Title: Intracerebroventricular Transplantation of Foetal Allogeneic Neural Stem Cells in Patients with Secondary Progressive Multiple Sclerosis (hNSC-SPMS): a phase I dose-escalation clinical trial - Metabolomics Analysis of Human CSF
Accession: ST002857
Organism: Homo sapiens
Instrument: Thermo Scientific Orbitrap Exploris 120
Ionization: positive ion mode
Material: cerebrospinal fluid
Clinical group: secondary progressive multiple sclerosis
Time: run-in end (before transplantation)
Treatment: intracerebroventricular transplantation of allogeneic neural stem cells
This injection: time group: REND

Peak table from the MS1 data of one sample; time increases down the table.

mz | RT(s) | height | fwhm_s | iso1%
101.0711 | 209 | 1.2e5 | 1 | -
805.1499 | 209 | 6.6e4 | 2 | 62
88.0758 | 209 | 6.1e4 | 17 | -
776.2328 | 210 | 8.8e4 | 7 | 66
743.2605 | 210 | 3.6e5 | 4 | 61
738.3050 | 211 | 1.9e5 | 4 | 61
141.1023 | 211 | 7.7e4 | 17 | -
928.2676 | 211 | 4.8e5 | 8 | 30
524.1294 | 211 | 1.6e5 | 2 | -
507.1027 | 211 | 5.9e4 | 2 | -
948.1985 | 211 | 5.5e4 | 9 | -
529.0847 | 211 | 2.1e5 | 2 | 40
103.9555 | 212 | 2.5e5 | 2 | -
889.2333 | 212 | 1.6e5 | 8 | 87
667.1770 | 212 | 8.9e4 | 6 | -
767.1362 | 212 | 3.3e5 | 4 | 65
934.2223 | 212 | 3.4e5 | 8 | -
703.4550 | 212 | 3.1e5 | 4 | 48
105.9537 | 212 | 1.4e5 | 11 | -
945.2000 | 212 | 1.4e5 | 9 | 87
698.4995 | 212 | 1.2e5 | 5 | 47
594.1584 | 212 | 1.1e5 | 2 | -
352.8976 | 212 | 7.3e4 | 17 | -
746.2591 | 212 | 6.4e4 | 4 | -
525.1291 | 212 | 6.3e4 | 3 | -
431.0681 | 212 | 6.2e4 | 2 | -
950.2864 | 212 | 5.5e4 | 6 | 72
936.2202 | 212 | 4.9e4 | 6 | -
124.0870 | 213 | 8.2e5 | 1 | -
113.0711 | 213 | 6.1e5 | 1 | -
83.0605 | 213 | 5.7e5 | 2 | -
163.0978 | 213 | 1.9e5 | 2 | -
87.0918 | 213 | 1.9e5 | 1 | -
101.0712 | 213 | 1.5e5 | 1 | -
82.0526 | 213 | 7.4e4 | 1 | -
179.0927 | 213 | 6.9e4 | 2 | -
668.1775 | 213 | 5.9e4 | 5 | -
727.1438 | 213 | 5.2e4 | 2 | -
745.1541 | 213 | 5.1e4 | 2 | -
808.2238 | 213 | 6.6e4 | 2 | 58
780.1914 | 213 | 5.7e5 | 2 | 73
284.2948 | 213 | 5.2e5 | 2 | 18
935.2210 | 214 | 1.4e5 | 7 | -
686.2191 | 214 | 9.0e4 | 4 | 53
952.3037 | 214 | 5.4e4 | 7 | -
420.8851 | 214 | 8.4e4 | 19 | -
691.1746 | 214 | 7.7e4 | 5 | -
953.3046 | 214 | 5.6e4 | 7 | -
105.9537 | 214 | 1.3e5 | 4 | -
498.9015 | 215 | 5.3e5 | 13 | 9
294.9390 | 215 | 5.1e5 | 19 | -
472.9022 | 215 | 1.7e5 | 12 | -
135.0029 | 215 | 1.3e5 | 16 | -
744.8527 | 215 | 5.4e4 | 11 | -
121.9663 | 215 | 5.1e5 | 17 | -
103.9555 | 215 | 2.5e5 | 4 | -
647.1664 | 215 | 9.5e4 | 2 | 46
488.8727 | 215 | 6.8e4 | 14 | -
228.9557 | 215 | 5.8e4 | 19 | -
718.2091 | 216 | 6.0e5 | 2 | 67
227.9548 | 216 | 1.4e5 | 19 | -
838.8391 | 216 | 9.4e4 | 15 | -
739.1386 | 216 | 5.4e4 | 1 | 57
843.1341 | 216 | 5.0e4 | 5 | -
85.0762 | 216 | 6.5e5 | 2 | -
113.0711 | 216 | 4.9e5 | 1 | -
124.0871 | 216 | 4.6e5 | 2 | -
83.0605 | 216 | 4.2e5 | 1 | -
87.0918 | 216 | 2.7e5 | 1 | -
101.0711 | 216 | 1.2e5 | 1 | -
216.9227 | 217 | 1.6e5 | 18 | -
110.5218 | 217 | 5.5e4 | 4 | -
610.1846 | 217 | 2.2e5 | 6 | 51
817.2793 | 217 | 5.1e4 | 5 | 68
536.1656 | 217 | 4.5e5 | 4 | 47
431.9173 | 217 | 7.2e4 | 13 | -
218.9197 | 217 | 5.1e4 | 18 | -
163.0978 | 217 | 1.0e5 | 4 | -
768.1362 | 217 | 6.8e4 | 4 | -
541.1212 | 218 | 1.5e5 | 5 | 47
732.2236 | 218 | 5.8e4 | 2 | 61
669.1564 | 218 | 5.1e5 | 2 | 63
762.1812 | 218 | 2.1e5 | 3 | 72
83.0605 | 218 | 2.5e5 | 1 | -
693.1171 | 218 | 1.8e5 | 2 | -
688.1613 | 218 | 1.5e5 | 2 | 65
694.1164 | 219 | 1.4e5 | 2 | 45
766.1608 | 219 | 5.7e4 | 1 | -
105.0425 | 219 | 5.2e4 | 8 | -
310.3106 | 220 | 4.8e5 | 2 | 20
689.4823 | 220 | 1.5e5 | 2 | -
80.0370 | 220 | 2.1e5 | 40 | -
373.0981 | 220 | 4.9e5 | 2 | -
535.1704 | 220 | 4.0e5 | 3 | -
308.0257 | 220 | 2.4e5 | 4 | -
300.0613 | 220 | 1.4e5 | 4 | -
789.1800 | 220 | 1.3e5 | 4 | -
225.0604 | 220 | 1.0e5 | 3 | -
415.0368 | 220 | 1.0e5 | 4 | -
127.0867 | 220 | 6.2e4 | 12 | -
